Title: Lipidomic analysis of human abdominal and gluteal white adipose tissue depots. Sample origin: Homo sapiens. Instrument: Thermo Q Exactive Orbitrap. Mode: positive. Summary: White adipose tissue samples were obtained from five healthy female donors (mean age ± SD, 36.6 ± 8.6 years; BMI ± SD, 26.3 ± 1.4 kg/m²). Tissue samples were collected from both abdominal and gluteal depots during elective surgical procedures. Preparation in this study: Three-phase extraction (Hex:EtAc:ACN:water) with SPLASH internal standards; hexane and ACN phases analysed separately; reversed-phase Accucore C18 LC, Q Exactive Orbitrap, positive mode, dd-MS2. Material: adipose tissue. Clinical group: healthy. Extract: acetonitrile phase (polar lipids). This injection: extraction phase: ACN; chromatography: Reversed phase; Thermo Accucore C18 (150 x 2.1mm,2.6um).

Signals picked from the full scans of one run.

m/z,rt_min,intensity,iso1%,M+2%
298.3476,1.73,5.3e5,21,-
302.2706,1.73,2.4e5,-,-
269.2482,1.73,2.2e5,-,-
298.2747,1.73,1.6e5,-,-
323.2586,1.73,7.1e4,-,-
291.2320,1.73,6.8e4,-,-
499.0797,1.73,6.2e4,-,-
369.2643,1.73,5.7e4,-,-
315.2537,1.73,4.8e4,-,-
509.8760,1.73,4.0e4,-,-
385.8129,1.73,3.5e4,-,-
313.3218,1.77,2.3e5,-,-
356.3166,1.77,9.5e4,-,-
304.8960,1.77,7.3e4,-,-
368.3163,1.77,5.7e4,-,-
447.8447,1.77,5.3e4,-,-
504.3913,1.77,4.8e4,-,-
544.4229,1.77,4.7e4,-,-
358.3323,1.77,4.5e4,-,-
280.2642,1.82,2.0e5,-,-
362.3272,1.82,1.7e5,-,-
324.2539,1.82,1.6e5,-,-
616.4639,1.82,1.5e5,-,-
576.4119,1.82,1.3e5,-,-
542.3253,1.82,1.2e5,-,-
520.3335,1.82,6.4e4,-,-
314.3423,1.86,4.8e5,-,-
460.2948,1.86,4.2e5,-,-
556.4431,1.86,3.7e5,39,-
336.3114,1.86,2.9e5,-,-
296.2591,1.86,2.8e5,-,-
380.3379,1.86,2.5e5,-,-
328.3216,1.86,2.3e5,-,-
416.2685,1.86,2.3e5,-,-
572.4373,1.86,2.2e5,-,-
532.3858,1.86,2.2e5,-,-
600.4688,1.86,2.1e5,-,-
453.3470,1.86,2.1e5,-,-
320.2566,1.86,1.7e5,-,-
319.2849,1.86,1.6e5,-,-
372.3114,1.86,1.3e5,-,-
305.9126,1.86,1.2e5,-,-
363.3110,1.86,1.1e5,-,-
284.9087,1.86,3.8e4,-,-
548.3476,1.91,5.8e5,-,-
504.3212,1.91,4.5e5,-,-
592.3739,1.91,4.4e5,-,-
424.3643,1.91,3.6e5,26,-
528.4116,1.91,2.6e5,-,-
255.2324,1.91,2.5e5,-,-
415.3903,1.91,2.2e5,-,-
281.1740,1.91,1.9e5,-,-
259.1910,1.91,1.8e5,-,-
374.3273,1.91,1.5e5,-,-
518.3253,1.91,1.3e5,-,-
500.2787,1.91,1.0e5,-,-
430.8544,1.91,8.5e4,-,-
344.2984,1.91,7.7e4,-,-
369.3007,1.91,6.1e4,-,-
273.1854,1.95,3.9e5,-,-
484.3856,1.95,3.0e5,-,-
488.3595,1.95,2.1e5,-,-
277.2167,1.95,1.8e5,-,-
344.3165,1.95,1.5e5,-,-
629.5558,1.95,6.7e4,-,-
270.2797,1.95,5.1e4,-,-
440.3596,1.99,2.0e5,-,-
370.2958,1.99,1.8e5,-,-
332.2802,1.99,1.6e5,-,-
316.2853,1.99,1.6e5,-,-
444.3329,1.99,1.5e5,-,-
333.2409,1.99,6.4e4,-,-
396.3330,2.04,1.3e5,-,-
384.3478,2.04,5.2e4,-,-
513.0958,2.04,5.1e4,-,-
414.1839,2.08,2.2e5,-,-
468.3098,2.08,1.6e5,33,-
352.3066,2.08,1.0e5,-,-
372.1670,2.08,4.3e4,-,-
514.4100,2.08,3.5e4,-,-
308.2802,2.13,3.1e5,-,-
316.3217,2.13,2.2e5,-,-
370.3325,2.13,9.0e4,-,-
305.2693,2.17,4.0e5,-,-
291.2536,2.17,3.8e5,18,-
722.5067,2.17,3.4e5,-,-
322.2959,2.17,2.4e5,-,-
762.4552,2.17,1.5e5,-,-
396.2753,2.17,1.2e5,-,-
372.3481,2.17,1.1e5,-,-
767.4119,2.17,8.2e4,-,-
491.1129,2.17,8.2e4,-,-
507.1391,2.17,4.9e4,-,-
400.3429,2.17,4.4e4,-,-
429.1230,2.17,4.1e4,-,-
371.2803,2.17,4.1e4,-,-
426.8422,2.17,3.4e4,-,-
568.3415,2.21,1.6e5,-,-
354.3374,2.21,8.6e4,-,-
674.5068,2.21,6.6e4,-,-
395.7904,2.21,3.8e4,-,-
261.2219,2.21,3.7e4,-,-
630.4799,2.26,1.1e5,-,-
291.2313,2.26,6.0e4,-,-
267.1599,2.26,5.0e4,-,-
287.2421,2.26,4.2e4,-,-
293.1748,2.26,3.9e4,-,-
254.1393,2.26,3.9e4,-,-
848.7719,2.26,3.3e4,-,-
852.5698,2.30,1.9e5,-,-
526.2943,2.30,1.5e5,-,-
586.4527,2.30,1.2e5,-,-
580.4162,2.30,6.9e4,-,-
448.2917,2.35,4.8e5,-,-
572.3361,2.35,4.1e5,-,-
808.5434,2.35,3.1e5,51,-
419.3173,2.35,1.6e5,-,-
452.2784,2.35,9.9e4,-,-
566.3235,2.35,6.0e4,-,-
602.9316,2.35,5.0e4,-,-
314.3059,2.35,4.1e4,-,-
261.1122,2.35,4.1e4,-,-
776.5746,2.39,2.7e5,-,-
728.4496,2.39,2.6e5,-,-
542.4274,2.39,1.8e5,-,-
507.3705,2.39,1.7e5,-,-
325.2742,2.39,7.6e4,-,-
384.2751,2.39,5.5e4,-,-
505.8560,2.39,5.0e4,-,-
764.5169,2.44,3.5e5,48,-
287.2223,2.44,2.3e5,-,-
498.4013,2.44,2.3e5,-,-
485.3581,2.44,1.8e5,-,-
337.2743,2.44,8.1e4,-,-
281.2957,2.48,4.8e5,-,-
720.4908,2.48,3.2e5,-,-
282.2797,2.48,2.2e5,-,-
463.3438,2.48,2.0e5,-,-
524.2762,2.48,1.1e5,-,-
323.2220,2.48,5.1e4,-,-
498.8428,2.48,4.7e4,-,-
272.9450,2.48,4.6e4,-,-
431.3850,2.53,2.7e5,-,-
454.3750,2.53,2.0e5,-,-
542.3231,2.53,1.8e5,-,-
486.3800,2.53,1.3e5,-,-
864.6269,2.53,1.2e5,-,-
324.2902,2.53,1.1e5,-,-
441.8317,2.53,9.8e4,-,-
570.3574,2.53,8.7e4,-,-
624.4429,2.53,6.4e4,-,-
353.2685,2.57,2.2e5,-,-
374.3635,2.57,2.2e5,-,-
820.6009,2.57,2.1e5,39,-
676.4646,2.57,2.0e5,-,-
415.2460,2.57,1.9e5,-,-
339.2899,2.57,1.8e5,-,-
410.3483,2.57,1.2e5,-,-
750.4537,2.57,6.3e4,-,-
271.1545,2.57,6.3e4,-,-
536.8926,2.57,6.0e4,-,-
376.3256,2.57,4.5e4,-,-
404.3379,2.57,3.8e4,-,-
420.2968,2.57,3.8e4,-,-
336.3113,2.61,4.4e5,17,-
776.5744,2.61,4.1e5,-,-
319.2849,2.61,3.4e5,19,-
397.2957,2.61,2.6e5,-,-
442.3535,2.61,1.8e5,-,-
482.8564,2.61,5.1e4,-,-
730.4651,2.66,5.7e5,-,-
438.3223,2.66,2.7e5,-,-
514.3770,2.66,1.4e5,61,-
732.5484,2.70,5.2e5,44,-
316.2853,2.70,4.1e5,-,-
375.2512,2.70,3.2e5,-,-
492.3651,2.70,1.5e5,55,-
384.3113,2.70,1.4e5,-,-
613.4265,2.70,1.0e5,-,-
285.2430,2.70,8.0e4,-,-
297.2067,2.70,7.6e4,-,-
299.3508,2.70,5.6e4,-,-
292.2852,2.70,5.2e4,-,-
384.3591,2.75,5.1e5,-,-
689.5252,2.75,3.6e5,22,-
470.3515,2.75,2.1e5,57,-
320.3164,2.75,7.1e4,-,-
513.4203,2.79,6.0e5,-,-
342.3737,2.79,4.8e5,-,-
253.1803,2.79,2.4e5,-,-
448.3389,2.79,2.2e5,49,-
311.2950,2.79,1.4e5,-,-
878.6427,2.79,1.0e5,-,-
450.3217,2.79,9.7e4,-,-
544.3863,2.79,9.3e4,-,-
558.9055,2.79,6.2e4,-,-
401.1754,2.79,4.6e4,-,-
546.3568,2.84,4.7e5,29,-
443.4218,2.84,4.4e5,31,-
732.4446,2.84,2.5e5,38,-
834.6163,2.84,2.1e5,41,-
760.4755,2.84,1.7e5,-,-
737.3994,2.84,1.5e5,-,-
628.4999,2.84,1.4e5,-,-
350.3059,2.84,9.3e4,-,-
263.2374,2.84,8.1e4,-,-
496.4220,2.88,6.0e5,-,-
540.4482,2.88,4.2e5,29,-
576.3789,2.88,4.0e5,-,-
532.3526,2.88,3.5e5,-,-
270.3160,2.88,2.9e5,-,-
584.4743,2.88,2.2e5,-,-
426.3248,2.88,1.8e5,53,-
492.8854,2.88,9.6e4,-,-
472.3642,2.88,9.1e4,-,-
453.3989,2.88,9.0e4,-,-
270.2796,2.88,8.8e4,-,-
379.9172,2.88,6.9e4,-,-
400.3428,2.92,5.5e5,-,-
790.5897,2.92,4.6e5,39,-
408.2306,2.92,3.9e5,-,-
804.5017,2.92,2.6e5,53,-
424.8977,2.92,1.6e5,-,-
429.3196,2.92,9.5e4,-,-
385.1546,2.92,8.6e4,-,-
667.4800,2.92,8.6e4,-,-
363.1723,2.92,8.3e4,-,-
373.9003,2.92,7.8e4,-,-
317.8862,2.92,7.3e4,-,-
356.2896,2.92,5.2e4,-,-
414.3586,2.92,3.9e4,-,-
504.3082,2.97,2.0e5,-,-
256.2639,2.97,1.4e5,-,-
601.4413,2.97,1.1e5,-,-
293.1965,2.97,9.3e4,-,-
447.9048,2.97,7.6e4,-,-
439.1512,2.97,7.5e4,-,-
642.4719,2.97,5.9e4,-,-
261.1120,2.97,5.9e4,-,-
499.0795,2.97,5.1e4,-,-
544.4225,2.97,4.8e4,-,-
427.2652,2.97,4.7e4,-,-
321.2415,2.97,4.5e4,-,-
363.8708,2.97,4.4e4,-,-
346.3320,3.01,4.6e5,-,-
363.3108,3.01,3.0e5,-,-
762.4542,3.01,1.1e5,-,-
384.3478,3.01,9.6e4,-,-
602.4282,3.01,7.1e4,-,-
476.3078,3.01,6.7e4,-,-
252.1891,3.01,6.4e4,-,-
420.2964,3.01,5.0e4,-,-
426.3582,3.06,4.0e5,-,-
399.3587,3.06,3.9e5,-,-
328.3214,3.06,3.4e5,-,-
298.2746,3.06,1.5e5,-,-
439.4266,3.06,1.4e5,-,-
388.2548,3.06,9.2e4,-,-
586.5418,3.10,6.9e4,-,-
333.3002,3.15,5.0e5,20,-
581.4000,3.15,1.0e5,-,-
612.5574,3.15,9.1e4,-,-
583.8801,3.15,7.7e4,-,-
358.8545,3.15,7.0e4,-,-
504.3911,3.15,5.6e4,-,-
334.8763,3.15,5.5e4,-,-
493.1235,3.15,5.4e4,-,-
294.9394,3.15,5.3e4,-,-
460.2934,3.15,5.0e4,-,-
572.4886,3.15,4.9e4,-,-
437.8757,3.15,4.7e4,-,-
360.3630,3.19,4.2e5,-,-
407.3372,3.19,1.8e5,-,-
306.3006,3.19,1.6e5,-,-
645.4673,3.19,1.0e5,-,-
744.4459,3.19,8.7e4,-,-
502.4112,3.19,6.5e4,-,-
822.7565,3.19,6.3e4,-,-
391.8300,3.19,6.2e4,-,-
345.2642,3.19,6.0e4,-,-
463.1315,3.23,4.2e5,-,-
311.2562,3.23,2.5e5,-,-
411.1726,3.23,1.2e5,-,-
496.3799,3.23,8.0e4,-,-
359.3720,3.23,7.0e4,-,-
441.8880,3.23,6.8e4,-,-
667.9819,3.23,6.6e4,-,-
509.8760,3.23,5.6e4,-,-
385.8734,3.23,5.2e4,-,-
638.3101,3.23,5.1e4,-,-
372.1667,3.23,4.6e4,-,-
363.3108,3.28,4.8e5,-,-
518.3228,3.28,4.3e5,-,-
289.2741,3.28,4.0e5,-,-
412.3062,3.28,2.5e5,-,-
384.3109,3.28,1.2e5,-,-
290.8670,3.28,9.9e4,-,-
689.4939,3.28,7.4e4,-,-
257.1374,3.28,5.3e4,-,-
419.2476,3.28,5.2e4,-,-
352.2466,3.32,1.4e5,-,-
430.9147,3.32,1.4e5,-,-
334.3318,3.32,1.3e5,-,-
535.9031,3.32,8.8e4,-,-
413.2670,3.32,8.4e4,-,-
436.8712,3.32,7.2e4,-,-
489.3991,3.32,7.1e4,-,-
429.2617,3.32,7.0e4,-,-
266.1732,3.32,6.8e4,-,-
490.3754,3.32,6.5e4,-,-
340.3942,3.32,6.2e4,-,-
368.2202,3.32,5.7e4,-,-
430.3897,3.37,5.1e5,-,-
375.3225,3.37,2.7e5,-,-
516.3908,3.37,1.8e5,-,-
454.2924,3.41,5.0e5,-,-
378.3584,3.41,1.8e5,-,-
626.5373,3.41,1.3e5,-,-
268.2124,3.41,9.3e4,-,-
602.3452,3.45,4.8e5,-,-
363.2288,3.45,1.9e5,-,-
285.2062,3.45,1.8e5,-,-
757.5210,3.50,5.3e5,-,-
421.3523,3.50,3.7e5,-,-
483.8426,3.50,2.3e5,-,-
558.4018,3.50,1.9e5,-,-
443.3353,3.50,1.9e5,-,-
461.8297,3.50,1.7e5,-,-
287.1489,3.50,1.5e5,-,-
356.3892,3.50,1.2e5,-,-
392.2653,3.54,2.7e5,-,-
466.4111,3.54,1.9e5,-,-
637.3057,3.59,6.2e5,-,-
377.3268,3.59,5.4e5,-,-
758.4948,3.59,5.2e5,-,-
760.5793,3.59,2.8e5,-,-
278.8939,3.59,1.5e5,-,-
422.3848,3.59,1.4e5,-,-
306.3005,3.59,9.9e4,-,-
302.2331,3.59,6.6e4,-,-
598.4451,3.59,6.0e4,-,-
337.2353,3.63,4.6e5,-,-
716.5533,3.63,3.8e5,-,-
360.3113,3.63,3.6e5,-,-
286.2744,3.63,3.3e5,-,-
332.2799,3.63,1.5e5,-,-
305.9128,3.63,1.1e5,-,-
388.2549,3.63,1.0e5,-,-
414.8682,3.63,7.6e4,-,-
429.2619,3.63,7.4e4,-,-
373.9005,3.63,6.9e4,-,-
470.3513,3.63,5.8e4,-,-
453.3440,3.63,5.7e4,-,-
491.1130,3.63,5.5e4,-,-
492.3644,3.63,5.3e4,-,-
350.8930,3.63,5.1e4,-,-
300.2025,3.68,8.2e4,-,-
430.8545,3.68,7.1e4,-,-
334.3038,3.68,5.5e4,-,-
526.3157,3.72,1.8e5,-,-
424.8979,3.72,1.6e5,-,-
351.3307,3.72,9.5e4,-,-
499.8077,3.72,7.0e4,-,-
459.4168,3.77,2.6e5,-,-
666.4360,3.77,1.5e5,-,-
804.6049,3.77,1.3e5,-,-
432.2815,3.77,8.6e4,-,-
601.5241,3.77,5.9e4,-,-
506.3620,3.81,5.5e5,26,-
734.3909,3.81,4.9e5,-,-
362.8665,3.81,1.3e5,-,-
262.8885,3.81,1.1e5,-,-
311.2951,3.81,6.8e4,-,-
362.2906,3.81,6.7e4,-,-
482.3620,3.86,6.0e5,29,-
514.3760,3.86,8.0e4,-,-
304.8960,3.86,6.9e4,-,-
363.3106,3.86,6.0e4,-,-
280.8908,3.86,4.7e4,-,-
547.3175,3.90,3.9e5,-,-
716.5535,3.90,3.2e5,-,-
435.3700,3.90,8.5e4,-,-
453.3260,3.90,6.3e4,-,-
379.8566,3.90,4.8e4,-,-
672.5272,3.95,5.1e5,-,-
418.3172,3.95,4.1e5,-,-
394.3801,3.95,3.1e5,-,-
306.8524,3.95,2.0e5,-,-
510.3569,3.95,1.8e5,-,-
446.3489,3.95,1.2e5,-,-
463.8034,3.95,5.1e4,-,-
464.3152,3.99,3.8e5,-,-
328.3580,3.99,3.1e5,-,-
270.2798,3.99,2.7e5,-,-
467.4580,3.99,1.4e5,-,-
629.5039,4.04,2.6e5,-,-
854.5229,4.04,1.6e5,-,-
338.3424,4.04,8.4e4,-,-
375.8449,4.04,5.3e4,-,-
263.0086,4.08,6.1e5,-,-
